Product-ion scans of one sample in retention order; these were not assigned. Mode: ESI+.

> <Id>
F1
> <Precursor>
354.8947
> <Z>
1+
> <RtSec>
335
m/z,intensidad
91.0210,100
284.9150,88
73.0480,50
82.9601,26
286.9300,16
268.8940,16
158.9040,14
218.8970,12
80.9580,8
258.9030,6

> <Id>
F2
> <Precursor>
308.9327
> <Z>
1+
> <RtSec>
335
m/z,intensidad
58.9151,100
91.0360,57
104.9750,40
172.9340,36
240.9060,21
258.8860,15
249.1031,12
56.9610,12
117.0261,9
266.9420,9

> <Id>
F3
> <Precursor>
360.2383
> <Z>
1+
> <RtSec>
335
m/z,intensidad
102.0291,100
215.9980,58
158.9910,44
123.0990,37
99.0561,34
163.0800,32
260.0350,26
115.0540,8
100.9590,8
271.0810,8

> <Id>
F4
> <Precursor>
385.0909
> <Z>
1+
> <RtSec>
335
m/z,intensidad
225.1190,100
102.1421,66
238.9780,54
221.0701,40
299.0720,30
334.7450,24
202.0680,21
123.1411,20
184.1600,19
149.0291,19

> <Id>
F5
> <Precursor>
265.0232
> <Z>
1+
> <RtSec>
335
m/z,intensidad
102.0960,100
145.0161,63
81.0060,55
123.1380,40
98.9060,34
202.1190,30
158.9350,27
84.0560,25
57.0750,20
215.1861,19

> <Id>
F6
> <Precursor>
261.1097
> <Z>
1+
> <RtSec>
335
m/z,intensidad
80.9020,100
242.9880,54
148.9291,37
159.9001,30
237.9040,30
134.8370,28
135.1540,24
159.0420,22
215.0401,22
205.0101,20

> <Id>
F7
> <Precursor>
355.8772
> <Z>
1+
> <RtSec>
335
m/z,intensidad
286.0510,100
91.0061,80
73.0351,64
287.8930,36
285.0941,35
202.0591,23
91.9810,18
102.1290,16
193.1600,16
73.8761,15

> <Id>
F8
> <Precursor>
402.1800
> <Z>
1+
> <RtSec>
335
m/z,intensidad
230.9830,100
149.0121,75
227.0650,74
80.9990,59
241.0570,55
91.0851,53
268.7420,52
336.7570,49
225.9900,45
164.0160,43

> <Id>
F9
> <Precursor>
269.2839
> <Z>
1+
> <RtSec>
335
m/z,intensidad
99.0360,100
54.9240,38
56.9780,11
83.0830,6
188.8781,6
69.0800,4
71.0710,4
97.0490,4

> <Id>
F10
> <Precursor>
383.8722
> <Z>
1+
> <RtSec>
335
m/z,intensidad
334.7340,100
90.9380,86
315.9440,82
183.9881,65
355.6990,57
242.8280,52
163.8670,51
234.2330,48
202.0751,44
247.9210,42

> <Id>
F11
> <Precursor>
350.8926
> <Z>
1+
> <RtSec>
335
m/z,intensidad
202.0030,100
143.0580,69
90.9491,54
123.1470,52
80.9710,43
228.0631,41
215.9370,28
101.0060,25
300.8671,23
102.0500,20

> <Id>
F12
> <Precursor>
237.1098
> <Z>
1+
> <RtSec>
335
m/z,intensidad
90.9020,100
59.0270,37
56.9160,36
177.0661,35
219.0600,31
107.0021,29
219.8231,29
83.0780,26
88.9170,25
105.1250,24

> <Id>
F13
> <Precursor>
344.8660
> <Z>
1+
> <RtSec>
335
m/z,intensidad
222.0341,100
204.0260,28
102.0720,9
80.9540,8
82.9781,7
91.0191,6
140.9440,3
208.8880,3

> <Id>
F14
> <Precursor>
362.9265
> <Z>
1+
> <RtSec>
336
m/z,intensidad
90.9430,100
158.9110,46
102.0981,23
159.9200,19
56.9210,19
91.8880,17
80.9750,15
227.8200,15
228.1770,13
222.9400,13

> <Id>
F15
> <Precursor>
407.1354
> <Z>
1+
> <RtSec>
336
m/z,intensidad
90.9021,100
209.9560,80
262.1490,62
216.0981,55
70.9490,55
314.0831,52
389.8571,51
373.7990,47
167.0210,46
272.8580,45

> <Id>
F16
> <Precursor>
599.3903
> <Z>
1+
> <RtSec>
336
m/z,intensidad
298.2520,100
184.1501,82
216.1160,67
385.3700,37
499.3380,27
84.0091,10
302.2720,10
123.0861,10
285.2030,9
166.1570,8

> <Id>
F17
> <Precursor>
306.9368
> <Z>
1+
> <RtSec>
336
m/z,intensidad
170.8830,100
90.9861,68
99.0231,5
248.9480,5
102.1260,5
165.1391,5
158.8770,4
123.0371,4
148.8720,4
166.0140,4

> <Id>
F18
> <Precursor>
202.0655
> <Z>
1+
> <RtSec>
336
m/z,intensidad
61.9971,100
145.0520,41
84.0581,26
99.0350,19
85.0601,17
123.1120,15
101.0260,11
57.0210,11
81.0761,8
146.0570,8

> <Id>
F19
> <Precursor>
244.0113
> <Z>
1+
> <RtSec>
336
m/z,intensidad
244.0140,100
102.1070,76
164.0231,59
83.0240,58
84.9820,56
54.9631,43
144.0600,43
103.0350,32
123.1350,27
81.0670,20

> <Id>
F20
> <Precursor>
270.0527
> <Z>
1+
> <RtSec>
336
m/z,intensidad
99.0900,100
164.0350,76
54.9280,51
134.0400,37
56.9600,35
158.0480,31
80.9991,24
70.9750,22
69.0281,17
223.9451,17

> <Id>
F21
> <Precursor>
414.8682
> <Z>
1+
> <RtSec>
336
m/z,intensidad
90.9950,100
220.9190,81
344.9660,69
158.8490,53
81.0140,49
142.9580,47
288.9180,37
72.9461,37
278.8970,34
345.3481,30

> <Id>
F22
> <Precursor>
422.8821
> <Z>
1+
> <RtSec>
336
m/z,intensidad
91.0011,100
218.9731,87
158.9140,74
227.0030,46
82.8940,46
300.1290,45
256.8480,38
372.8850,29
246.8300,25
354.9690,24

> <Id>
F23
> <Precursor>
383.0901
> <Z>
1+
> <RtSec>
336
m/z,intensidad
241.8790,100
203.0790,44
216.0780,43
259.9341,33
126.0990,26
315.2810,25
314.8180,21
333.0291,21
90.8721,18
256.8990,17

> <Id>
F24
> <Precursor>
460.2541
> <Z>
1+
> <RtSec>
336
m/z,intensidad
247.0911,100
217.1351,94
246.0880,89
216.0981,81
225.0741,68
226.9980,66
149.0790,63
301.0800,53
299.1110,50
123.0820,49

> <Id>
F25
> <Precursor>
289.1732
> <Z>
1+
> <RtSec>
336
m/z,intensidad
90.9240,100
220.8940,16
148.0950,11
166.0260,5

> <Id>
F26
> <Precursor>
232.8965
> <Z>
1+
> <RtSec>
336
m/z,intensidad
96.9280,100
205.0910,82
56.9231,76
215.0700,75
159.0401,67
82.9161,44
189.0260,43
107.0590,34
123.1080,33
177.1590,33

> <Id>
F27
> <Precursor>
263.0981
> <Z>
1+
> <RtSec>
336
m/z,intensidad
81.0010,100
202.9270,52
64.9541,47
245.1200,42
82.9130,41
194.8980,41
146.9131,37
205.0140,35
90.9730,35
163.0200,28

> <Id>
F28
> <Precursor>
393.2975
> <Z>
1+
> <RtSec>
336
m/z,intensidad
123.0571,100
201.9700,58
287.1431,47
193.1840,32
143.1080,29
184.2320,28
264.8980,26
119.9890,20
245.0961,20
272.1091,18

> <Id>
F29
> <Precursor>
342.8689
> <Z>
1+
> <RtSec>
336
m/z,intensidad
220.0591,100
202.0401,99
80.9330,70
123.0950,61
91.0561,47
102.0160,44
143.0710,37
145.0640,28
274.7790,22
84.0021,20

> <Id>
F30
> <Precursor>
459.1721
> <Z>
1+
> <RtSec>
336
m/z,intensidad
216.1331,100
246.1030,77
123.1120,35
360.1690,30
225.0230,14
300.0500,13
239.0070,12
158.9451,12
226.1200,12
240.0890,11

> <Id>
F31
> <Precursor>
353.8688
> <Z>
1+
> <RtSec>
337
m/z,intensidad
90.9970,100
325.8160,58
80.9070,53
87.0780,49
82.9730,40
307.7040,30
286.1331,26
218.1040,26
267.7870,26
257.9020,26

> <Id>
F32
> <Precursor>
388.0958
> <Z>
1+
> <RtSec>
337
m/z,intensidad
129.0500,100
110.9980,56
228.0401,53
147.1241,43
163.9830,39
100.9970,37
226.0491,31
247.1170,30
227.1590,29
71.0321,28

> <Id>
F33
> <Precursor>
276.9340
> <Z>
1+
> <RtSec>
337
m/z,intensidad
235.2090,100
140.9850,47
80.8781,36
156.9061,35
82.9380,27
159.1640,25
57.0161,19
221.2040,18
218.8900,15
179.1061,12

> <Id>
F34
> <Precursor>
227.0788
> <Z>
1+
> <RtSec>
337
m/z,intensidad
90.9491,100
54.9641,37
83.0910,17
72.9761,8
85.0120,4

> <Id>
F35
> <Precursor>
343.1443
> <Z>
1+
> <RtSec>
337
m/z,intensidad
203.0390,100
220.0130,38
90.8940,37
202.1210,36
144.1290,35
221.0230,32
123.1220,29
86.0530,25
164.0980,22
102.1280,22

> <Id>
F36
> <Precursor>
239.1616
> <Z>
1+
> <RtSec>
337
m/z,intensidad
221.1561,100
91.0400,84
72.9540,56
89.0640,33
104.9980,24
56.9700,11
95.1020,10
133.0780,10
167.1341,9
68.9720,8

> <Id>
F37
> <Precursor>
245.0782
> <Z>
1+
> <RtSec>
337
m/z,intensidad
204.0620,100
222.0320,71
84.0870,17
144.9740,15
98.9970,9
54.9590,7
82.9780,6
226.9960,6
202.0930,5
100.1151,5

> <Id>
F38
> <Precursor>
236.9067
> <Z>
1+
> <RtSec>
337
m/z,intensidad
91.0001,100
58.9420,36
56.9880,29
95.1300,28
169.9310,26
168.9990,23
149.0540,23
120.9100,22
88.9240,20
69.0690,19

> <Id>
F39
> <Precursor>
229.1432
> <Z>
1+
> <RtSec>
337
m/z,intensidad
100.0871,100
68.9660,34
54.9911,31
88.0421,25
114.0350,25
115.0671,24
108.0400,18
90.9351,16
93.0360,14
80.8870,13

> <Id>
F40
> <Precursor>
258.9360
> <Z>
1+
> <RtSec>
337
m/z,intensidad
215.0220,100
158.9361,90
213.0480,53
129.0031,32
166.8920,29
86.0780,28
185.0140,22
191.0740,20
231.1320,19
101.0880,16

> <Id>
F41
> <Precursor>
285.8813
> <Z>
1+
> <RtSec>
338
m/z,intensidad
86.0831,100
123.0770,80
81.0231,64
269.9391,59
90.9560,52
162.9660,44
216.2290,39
144.8480,34
226.0630,29
120.9870,28

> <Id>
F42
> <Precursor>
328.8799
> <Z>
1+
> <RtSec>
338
m/z,intensidad
98.9930,100
270.9260,29
239.9950,16
222.0840,12
260.9290,12
81.0130,11
174.9220,10
242.8580,10
203.0260,10
221.0160,8

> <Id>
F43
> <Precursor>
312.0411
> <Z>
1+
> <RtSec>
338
m/z,intensidad
239.9910,100
222.0770,78
90.9960,61
239.0920,49
176.0121,43
221.0690,41
226.0240,39
224.9861,28
73.0170,12
92.0311,12

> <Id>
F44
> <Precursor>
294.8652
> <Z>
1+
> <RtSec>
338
m/z,intensidad
225.0650,100
91.0171,65
73.0220,19
227.0430,15
158.9601,13
123.0760,6
202.1710,6
102.0701,5
143.0631,4
216.1501,4

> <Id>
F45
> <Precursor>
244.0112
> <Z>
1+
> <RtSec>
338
m/z,intensidad
102.0360,100
99.0831,71
114.9901,70
84.0570,56
164.0300,56
101.0150,48
189.0661,41
69.0230,34
203.9360,28
83.0210,23

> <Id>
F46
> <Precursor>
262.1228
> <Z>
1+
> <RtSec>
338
m/z,intensidad
202.0100,100
220.0640,80
244.0980,34
216.1251,28
203.9920,28
157.9951,26
98.9321,23
159.9551,22
149.9971,22
185.1640,16

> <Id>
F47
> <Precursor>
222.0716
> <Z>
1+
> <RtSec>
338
m/z,intensidad
204.0161,100
91.0301,29
73.0290,22
92.0790,16
74.0311,13
165.9680,4
202.0100,4
100.0790,3

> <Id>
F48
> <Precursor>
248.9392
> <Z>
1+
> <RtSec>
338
m/z,intensidad
193.1340,100
161.0470,55
118.0050,39
57.0220,34
231.1020,31
221.1170,29
225.9471,27
239.0151,20
191.0831,19
137.0921,17

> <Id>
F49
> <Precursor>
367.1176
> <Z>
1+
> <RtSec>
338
m/z,intensidad
243.9700,100
226.0831,48
298.9470,16
84.9601,13
271.0180,8
90.9081,8
230.7830,6
231.1440,5
262.2050,4
80.9180,4

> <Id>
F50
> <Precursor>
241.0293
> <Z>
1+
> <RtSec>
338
m/z,intensidad
104.9790,100
91.0151,64
55.0010,37
222.9331,37
100.0971,37
57.0190,31
141.9340,28
68.9860,27
156.9780,25
83.0960,24

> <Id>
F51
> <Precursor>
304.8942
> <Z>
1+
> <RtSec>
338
m/z,intensidad
163.9921,100
90.9240,25
168.9321,16
102.1060,10
123.1240,9
81.0370,8
145.0290,6
202.1670,5
246.1880,3

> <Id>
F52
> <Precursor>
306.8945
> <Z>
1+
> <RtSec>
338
m/z,intensidad
170.9200,100
90.9390,69
249.0630,9
238.9201,8
247.0320,7
102.0420,6
166.0971,6
202.0870,5
99.0461,5
165.0010,4

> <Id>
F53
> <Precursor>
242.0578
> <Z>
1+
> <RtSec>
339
m/z,intensidad
157.8940,100
216.0690,81
86.0431,48
126.1151,48
159.9570,33
175.9801,29
114.0710,27
163.9951,17
213.9220,16
123.1120,10

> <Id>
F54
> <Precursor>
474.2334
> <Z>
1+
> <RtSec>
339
m/z,intensidad
216.1470,100
123.0990,30
260.2210,26
259.8930,18
159.0230,17
176.1010,8
333.0401,7
101.9060,5
297.9271,5
230.2500,4

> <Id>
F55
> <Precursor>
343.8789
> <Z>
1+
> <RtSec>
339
m/z,intensidad
202.9651,100
90.9190,48
202.0730,44
123.0850,42
144.0560,35
220.0711,33
221.0650,33
226.0500,29
80.9601,27
216.0800,21

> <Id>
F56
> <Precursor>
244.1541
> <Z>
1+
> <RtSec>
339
m/z,intensidad
164.0271,100
84.9310,90
83.0470,89
54.9100,72
144.0020,67
226.0970,37
159.9641,33
87.0110,29
102.1050,28
104.0601,20

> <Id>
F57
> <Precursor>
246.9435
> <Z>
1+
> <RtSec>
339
m/z,intensidad
224.0000,100
100.0090,35
204.0970,12
205.0930,9
102.0100,8
54.8960,8
68.9450,7
146.9350,7
164.9790,7
219.1670,7

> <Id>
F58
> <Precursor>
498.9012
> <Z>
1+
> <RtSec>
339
m/z,intensidad
227.9861,100
227.0160,98
158.9490,62
392.8321,56
90.8921,52
432.1370,39
216.1790,35
295.8370,31
159.8521,29
363.9061,24

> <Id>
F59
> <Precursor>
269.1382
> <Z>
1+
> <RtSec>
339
m/z,intensidad
98.9540,100
99.9760,80
164.0040,76
54.9350,44
158.1030,30
134.0510,30
55.9300,15
81.0691,15
227.9740,14
143.1100,9

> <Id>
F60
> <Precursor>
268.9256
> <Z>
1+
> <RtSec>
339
m/z,intensidad
98.9721,100
81.0700,7
188.9130,6
218.8920,4

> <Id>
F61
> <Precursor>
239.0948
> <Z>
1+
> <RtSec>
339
m/z,intensidad
222.0901,100
91.0100,60
72.9270,39
213.9990,36
117.0020,34
98.9590,32
158.0291,30
126.1500,27
89.0470,26
156.0451,20

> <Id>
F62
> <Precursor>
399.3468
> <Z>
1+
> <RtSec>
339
m/z,intensidad
258.9940,100
215.0291,49
241.0101,49
128.9940,15
100.9841,14
198.9600,12
216.1141,12
88.0401,12
86.0051,12
167.0401,12

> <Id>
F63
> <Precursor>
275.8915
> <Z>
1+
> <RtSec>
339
m/z,intensidad
90.9880,100
222.0740,29
99.0370,20
204.0130,19
225.8370,18
208.9881,14
163.8761,12
119.9211,10
257.9970,10
230.2820,9

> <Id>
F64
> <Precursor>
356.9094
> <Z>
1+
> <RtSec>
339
m/z,intensidad
90.8970,100
220.9400,96
216.1451,51
143.1070,32
250.1980,32
288.9351,30
202.1261,28
159.0320,19
81.0090,16
287.0121,15

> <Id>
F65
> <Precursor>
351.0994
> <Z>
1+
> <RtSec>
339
m/z,intensidad
228.0251,100
202.0560,80
282.9280,72
123.0840,69
102.1041,61
100.9640,53
90.9171,33
80.9090,33
242.8340,28
291.0190,26

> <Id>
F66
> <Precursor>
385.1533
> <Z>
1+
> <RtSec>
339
m/z,intensidad
227.0350,100
225.1051,46
226.1200,30
221.0240,29
301.0150,29
223.0140,27
241.0480,27
167.0520,25
91.0250,25
238.9821,19

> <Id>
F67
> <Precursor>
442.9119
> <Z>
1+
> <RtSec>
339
m/z,intensidad
239.0710,100
170.9240,84
221.1550,64
90.9840,43
335.7130,25
158.9280,25
299.0250,22
166.9340,21
102.1131,20
216.0790,17

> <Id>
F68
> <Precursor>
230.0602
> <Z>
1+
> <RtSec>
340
m/z,intensidad
201.9960,100
212.0141,50
100.1130,34
185.9321,32
88.9330,30
184.0330,26
101.0090,24
129.9830,21
148.0730,21
123.1571,20

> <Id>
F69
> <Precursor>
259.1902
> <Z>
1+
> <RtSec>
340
m/z,intensidad
215.0310,100
158.8970,87
213.0560,48
85.9731,33
156.9341,26
167.0150,25
128.9960,24
190.9000,21
140.9700,16
57.9820,15

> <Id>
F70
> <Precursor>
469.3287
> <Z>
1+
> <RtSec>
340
m/z,intensidad
102.0480,100
168.1040,55
184.1231,33
329.0920,15
345.2700,12
302.1680,11
286.1020,11
369.3330,10
314.0110,10
217.0020,10

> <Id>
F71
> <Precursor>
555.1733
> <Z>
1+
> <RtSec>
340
m/z,intensidad
298.2521,100
216.1871,46
350.8860,34
423.2610,28
84.1121,26
90.9850,25
288.9810,24
454.8351,22
414.3030,20
385.0280,19

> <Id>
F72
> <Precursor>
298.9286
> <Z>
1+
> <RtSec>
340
m/z,intensidad
281.0530,100
230.9470,98
270.8571,44
282.9690,41
81.0050,32
104.9000,30
90.9130,29
213.0520,24
123.1440,22
82.9890,19

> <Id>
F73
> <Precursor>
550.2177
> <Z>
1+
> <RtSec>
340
m/z,intensidad
240.1010,100
241.1680,81
239.1230,71
227.0280,52
222.9630,49
226.0760,45
242.0340,42
221.0630,36
372.0970,34
222.0530,33

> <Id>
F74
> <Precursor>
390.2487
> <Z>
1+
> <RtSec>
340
m/z,intensidad
102.0420,100
289.9940,52
123.0480,30
246.1120,29
250.1700,27
90.9691,27
146.0090,22
248.9900,19
84.0050,19
201.8941,18

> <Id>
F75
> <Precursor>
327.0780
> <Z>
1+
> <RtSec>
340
m/z,intensidad
239.0710,100
221.0500,80
202.1350,44
224.9240,29
123.1030,28
99.0290,20
143.0760,18
80.9750,15
216.1341,14
91.0470,14

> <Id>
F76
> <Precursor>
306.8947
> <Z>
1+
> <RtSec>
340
m/z,intensidad
58.9831,100
90.8860,84
105.0471,59
172.9590,44
56.9730,17
240.7750,16
241.1151,11
123.0700,11
117.1270,10
291.1050,8

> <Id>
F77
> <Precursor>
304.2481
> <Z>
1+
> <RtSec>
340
m/z,intensidad
111.1240,100
69.0170,46
113.0850,20
102.1000,15
123.1280,14
99.0450,14
286.0771,9
182.0360,9
54.9170,7
199.1640,7

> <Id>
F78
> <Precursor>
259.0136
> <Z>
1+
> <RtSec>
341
m/z,intensidad
214.9270,100
158.9140,97
213.0190,45
166.9530,33
128.9060,31
182.9641,21
185.0000,19
241.0061,17
100.9930,17
129.9190,16

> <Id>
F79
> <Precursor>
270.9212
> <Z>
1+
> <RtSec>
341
m/z,intensidad
134.9520,100
104.9601,71
242.9550,37
220.9800,28
142.0240,22
203.0190,18
123.1220,17
229.0611,16
88.0950,15
130.0891,12

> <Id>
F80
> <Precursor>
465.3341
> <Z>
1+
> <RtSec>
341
m/z,intensidad
362.0341,100
432.2470,75
91.0100,48
329.2730,48
227.8251,35
343.1620,33
334.6880,32
335.0161,30
415.3851,28
431.9090,27

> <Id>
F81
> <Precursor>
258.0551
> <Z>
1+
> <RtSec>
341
m/z,intensidad
230.0950,100
58.0341,87
123.0670,43
158.0950,37
101.0690,25
212.1851,21
201.9720,19
118.1100,13
80.9650,11
102.0900,11

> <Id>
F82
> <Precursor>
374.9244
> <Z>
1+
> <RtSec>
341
m/z,intensidad
90.9810,100
170.9670,61
158.8980,46
307.1120,14
248.8720,14
374.9221,13
238.8860,13
99.1300,11
347.0030,10
80.9090,8

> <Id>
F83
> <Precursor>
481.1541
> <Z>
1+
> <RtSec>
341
m/z,intensidad
226.9200,100
216.9241,95
219.0570,82
230.8981,79
91.0661,76
344.9050,74
276.7530,66
366.9250,56
140.8851,43
413.3150,42

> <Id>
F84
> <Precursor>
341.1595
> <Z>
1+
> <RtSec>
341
m/z,intensidad
91.0040,100
99.0701,89
72.9510,75
272.9530,50
325.0340,30
55.0210,12
244.8880,8
57.9720,7
81.0250,5
146.9231,5

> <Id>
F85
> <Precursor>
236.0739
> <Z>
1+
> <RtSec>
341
m/z,intensidad
56.9880,100
180.0681,94
179.0970,46
58.0650,40
140.9220,26
95.0250,26
102.0530,19
218.9771,18
58.9770,17
123.0750,13

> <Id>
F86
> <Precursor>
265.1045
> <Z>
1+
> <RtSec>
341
m/z,intensidad
145.0461,100
102.0780,94
80.9891,81
202.0220,59
98.9830,57
158.9450,56
123.0160,43
56.9781,35
205.1521,34
84.0680,32

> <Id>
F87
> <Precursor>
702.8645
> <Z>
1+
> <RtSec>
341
m/z,intensidad
227.0181,100
362.9830,14
430.9351,11
294.7541,7
90.9180,6
217.0890,6
448.8490,5
425.2140,4
81.0611,3
382.9240,3

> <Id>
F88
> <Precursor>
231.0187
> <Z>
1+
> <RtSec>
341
m/z,intensidad
212.9230,100
149.1090,76
80.9270,64
182.9641,61
185.0031,60
56.9580,58
159.0381,52
162.8221,50
158.0630,45
186.9141,43

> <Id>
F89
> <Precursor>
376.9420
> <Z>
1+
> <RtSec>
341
m/z,intensidad
91.0460,100
105.0190,52
158.8460,46
326.7400,25
258.8680,24
241.1040,21
123.0801,19
240.7880,19
172.9660,18
80.9840,17

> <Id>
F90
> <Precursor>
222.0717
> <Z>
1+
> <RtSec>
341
m/z,intensidad
148.9500,100
91.1290,39
72.9571,32
205.1331,22
93.0350,17
208.8980,16
74.9450,13
92.0040,6
179.0111,6
121.0111,5

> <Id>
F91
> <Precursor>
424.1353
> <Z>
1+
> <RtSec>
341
m/z,intensidad
99.0841,100
301.0351,16
355.8780,15
101.9791,15
90.9750,9
328.0880,9
161.9940,8
352.0221,8
287.8161,7
122.9630,7

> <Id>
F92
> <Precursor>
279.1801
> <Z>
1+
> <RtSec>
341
m/z,intensidad
149.0181,100
56.9701,14
80.9221,11
142.9510,9
86.9650,5
90.9160,4
58.9310,4
220.9250,3

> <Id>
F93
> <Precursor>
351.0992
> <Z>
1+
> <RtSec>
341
m/z,intensidad
99.0070,100
80.8970,13
228.9610,10
91.0130,6
226.1460,5
225.8090,3
102.1020,3
54.9120,3
216.0070,3

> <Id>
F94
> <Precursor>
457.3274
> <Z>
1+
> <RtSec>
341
m/z,intensidad
102.1141,100
123.0791,29
335.1980,28
246.1280,23
202.1820,16
184.1570,13
265.1370,11
123.9920,10
329.0821,9
284.8231,9

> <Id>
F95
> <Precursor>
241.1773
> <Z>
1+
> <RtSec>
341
m/z,intensidad
104.9911,100
223.0320,48
90.9250,32
56.8911,24
197.0020,22
82.9810,19
212.9611,19
81.0590,15
68.9911,14
86.0510,13

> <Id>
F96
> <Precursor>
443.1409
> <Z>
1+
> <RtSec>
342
m/z,intensidad
203.1420,100
185.1600,24
139.0630,16
71.0340,12
56.9421,8
222.0980,6
121.1530,6
239.1120,6
90.9630,4
240.0230,4

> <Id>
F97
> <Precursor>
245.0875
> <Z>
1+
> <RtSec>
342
m/z,intensidad
204.0900,100
222.0741,81
144.9840,21
84.0400,17
99.0110,13
102.0810,9
83.0250,8
126.1040,7
84.9710,6
165.0571,6

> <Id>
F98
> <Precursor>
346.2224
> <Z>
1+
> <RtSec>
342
m/z,intensidad
223.9881,100
102.1100,73
247.0271,52
103.0670,37
142.8810,34
80.9940,26
90.9641,24
123.1040,21
246.0980,20
124.0310,18

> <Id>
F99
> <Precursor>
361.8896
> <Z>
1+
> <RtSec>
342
m/z,intensidad
90.9771,100
225.9290,83
163.9780,16
220.8670,15
275.8460,12
122.9890,8
104.9890,7
265.7350,7
197.9690,6
262.0670,5

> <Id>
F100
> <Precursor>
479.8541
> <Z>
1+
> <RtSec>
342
m/z,intensidad
275.9300,100
343.9450,22
335.1281,17
226.0410,15
412.4030,14
91.0090,14
225.0690,13
300.8870,12
429.7650,12
361.7560,10

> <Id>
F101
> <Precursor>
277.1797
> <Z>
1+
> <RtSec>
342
m/z,intensidad
57.9360,100
236.0720,80
80.9650,33
171.2011,32
216.1150,27
222.1061,26
158.9790,25
202.1010,25
258.2451,22
259.9350,17

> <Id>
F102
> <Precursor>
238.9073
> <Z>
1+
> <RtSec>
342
m/z,intensidad
221.1710,100
91.0550,67
73.0020,43
88.9950,20
104.9540,15
123.1160,8
56.9311,7
132.9830,7
162.9291,6
95.0481,6

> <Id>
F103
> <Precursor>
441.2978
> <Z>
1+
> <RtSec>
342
m/z,intensidad
441.3030,100
99.1210,51
102.0250,26
352.1400,17
184.0910,15
140.0491,11
341.2300,9
315.0630,6
123.0821,6
168.9130,3

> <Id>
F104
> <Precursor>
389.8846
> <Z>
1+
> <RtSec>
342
m/z,intensidad
90.9690,100
225.9920,29
275.7080,28
123.1230,27
143.0281,26
290.3031,26
253.9590,22
248.9030,21
321.9390,20
331.8521,17

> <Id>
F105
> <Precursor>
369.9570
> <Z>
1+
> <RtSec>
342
m/z,intensidad
300.0851,100
148.9920,66
166.9530,62
149.9720,40
168.0480,38
90.9891,31
299.0310,26
202.0940,11
281.8820,10
327.9500,10

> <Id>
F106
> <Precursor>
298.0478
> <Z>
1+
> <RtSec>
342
m/z,intensidad
227.9830,100
162.0330,65
216.0240,50
226.0440,48
163.9780,43
91.0150,41
279.8760,40
81.1170,37
284.0701,36
227.0240,30

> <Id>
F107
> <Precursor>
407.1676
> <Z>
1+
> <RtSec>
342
m/z,intensidad
270.9510,100
135.0000,97
102.0760,28
203.1041,25
338.8370,22
334.7180,21
90.9820,21
220.8530,19
357.2620,16
339.2530,15

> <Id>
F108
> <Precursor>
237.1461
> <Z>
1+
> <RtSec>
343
m/z,intensidad
90.9110,100
57.0761,62
58.9680,61
107.1080,59
219.0840,50
191.1451,49
121.0640,43
95.0831,39
161.1121,38
137.0591,37

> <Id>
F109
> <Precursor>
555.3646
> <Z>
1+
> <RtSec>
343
m/z,intensidad
298.1780,100
423.4400,24
363.9670,23
140.1270,20
215.9650,19
166.1331,18
455.1280,17
487.2520,14
300.1601,14
227.0781,13

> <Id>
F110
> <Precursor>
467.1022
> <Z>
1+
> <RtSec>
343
m/z,intensidad
330.9120,100
272.7981,76
398.8980,50
134.8761,50
271.0961,49
385.1780,47
166.1210,44
370.8940,43
263.1120,37
353.0690,30

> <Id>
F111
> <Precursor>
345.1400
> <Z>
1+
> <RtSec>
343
m/z,intensidad
222.0390,100
204.0350,29
101.9970,11
90.9780,5
80.9140,5
123.0710,3

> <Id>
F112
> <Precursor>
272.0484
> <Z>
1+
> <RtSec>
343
m/z,intensidad
57.9580,100
164.0960,57
202.0990,18
81.0591,16
56.9460,15
102.1080,11
216.0811,10
159.0031,10
144.9421,10
83.9790,9

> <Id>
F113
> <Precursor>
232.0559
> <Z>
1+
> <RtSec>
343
m/z,intensidad
203.9980,100
206.0280,29
90.9501,24
175.9480,22
150.0371,21
221.9270,20
147.9520,17
54.9630,17
99.0410,15
86.0320,14

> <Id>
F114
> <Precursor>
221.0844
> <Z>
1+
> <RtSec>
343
m/z,intensidad
149.0220,100
72.9581,29
91.0190,28
205.0121,17
208.9971,15
93.0490,15
75.0270,14
176.9910,7
121.0280,6
92.0370,6

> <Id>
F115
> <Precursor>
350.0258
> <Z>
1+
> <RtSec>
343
m/z,intensidad
202.0310,100
123.1240,74
143.0640,63
216.0920,59
250.0190,38
243.0540,34
158.9361,28
145.0300,26
164.0461,21
90.9800,18

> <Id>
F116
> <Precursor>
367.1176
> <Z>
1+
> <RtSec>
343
m/z,intensidad
100.9830,100
184.1620,55
163.9910,32
58.9470,29
244.8900,24
243.8990,17
249.9150,17
184.8300,16
225.9690,16
245.2431,16

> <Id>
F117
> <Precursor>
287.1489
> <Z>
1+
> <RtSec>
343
m/z,intensidad
82.9250,100
90.9501,66
166.9500,64
189.0730,62
98.9770,51
69.0220,30
124.9001,29
111.1071,28
80.9311,27
218.9840,24

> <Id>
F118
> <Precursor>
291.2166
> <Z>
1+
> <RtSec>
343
m/z,intensidad
81.0270,100
56.9751,94
273.1440,72
231.0140,68
64.9690,55
84.0830,49
123.0490,41
215.0560,32
271.0960,29
222.8310,27

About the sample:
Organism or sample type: Homo sapiens
MS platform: Orbitrap Eclipse
Preparation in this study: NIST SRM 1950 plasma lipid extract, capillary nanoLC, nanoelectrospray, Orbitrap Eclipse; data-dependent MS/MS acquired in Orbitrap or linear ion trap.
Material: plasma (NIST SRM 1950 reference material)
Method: MS/MS in quadrupole linear ion trap
Study: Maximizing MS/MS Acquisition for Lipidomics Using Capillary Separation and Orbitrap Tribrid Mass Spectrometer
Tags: lipidomics, nanoLC, tribrid instrument
